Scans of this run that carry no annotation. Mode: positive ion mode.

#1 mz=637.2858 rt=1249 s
348.1854:7 427.1215:5 525.1803:10 581.2369:100 581.5595:7 582.2455:32 582.2604:38 583.2487:11

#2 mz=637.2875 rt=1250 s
101.0684:4 337.0471:5 352.6891:4 356.0516:6 393.1335:4 411.1584:4 450.1150:4 525.1841:11 581.2409:69 582.2404:22 583.2561:5 637.2945:100

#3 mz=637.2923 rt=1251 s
189.1715:6 235.1619:5 239.1052:5 254.1986:5 393.0869:8 525.1741:12 581.2346:66 582.2328:24 583.2590:7 637.2965:100

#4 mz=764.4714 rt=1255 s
137.1301:4 165.1258:10 181.0878:7 299.1962:4 317.2072:5 331.1915:4 345.2037:7 347.2189:4 349.2372:5 363.2145:95 364.2148:25 367.2451:6 381.2252:100 382.2272:27

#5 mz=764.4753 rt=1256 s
137.1315:5 165.1291:11 181.0846:8 183.1274:4 313.1693:5 331.1924:6 331.2283:8 345.2076:4 349.2331:10 363.2160:100 364.2166:21 367.2450:9 381.2255:77 382.2249:25

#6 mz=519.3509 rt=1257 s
147.1161:11 175.1470:17 229.1559:11 271.2085:35 289.2108:13 299.2020:47 300.2015:12 317.2059:42 331.2245:53 332.2296:17 349.2354:100 350.2379:40 367.2427:15 501.3594:24

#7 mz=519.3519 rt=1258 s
147.1177:12 229.1577:17 243.1369:10 253.1943:27 271.2046:41 299.1995:47 313.2166:15 317.2094:43 318.2182:12 331.2273:58 332.2255:18 349.2337:100 350.2359:28 501.3506:17

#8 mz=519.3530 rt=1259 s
175.1485:17 229.1515:11 253.1947:14 271.2039:37 289.2139:11 299.1985:43 300.1990:13 313.2128:15 317.2092:55 331.2275:41 332.2298:12 349.2374:100 350.2371:36 501.3551:24

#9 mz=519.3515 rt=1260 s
175.1472:17 211.1468:10 253.1951:18 271.2027:15 289.2164:9 299.1979:46 317.2085:31 318.2132:13 331.2291:56 332.2288:13 349.2348:100 350.2336:24 367.2485:8 501.3467:20

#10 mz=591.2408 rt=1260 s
153.1539:93 178.1926:93 237.1750:93 447.2375:84 506.5485:80 557.4023:100

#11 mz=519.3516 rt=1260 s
169.0858:14 175.1492:30 229.1537:17 253.1924:22 271.2045:29 289.2134:20 299.1970:53 317.2105:62 318.2150:12 331.2274:78 332.2250:14 349.2376:100 350.2382:27 501.3585:16

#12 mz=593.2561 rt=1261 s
165.1277:24 533.2424:28 591.2542:100

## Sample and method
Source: Eremophila grandiflora
Mass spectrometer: micrOTOF-Q II
Sample: phylogenetic clade: h11; material: leaf extract; setting: eremean
Title: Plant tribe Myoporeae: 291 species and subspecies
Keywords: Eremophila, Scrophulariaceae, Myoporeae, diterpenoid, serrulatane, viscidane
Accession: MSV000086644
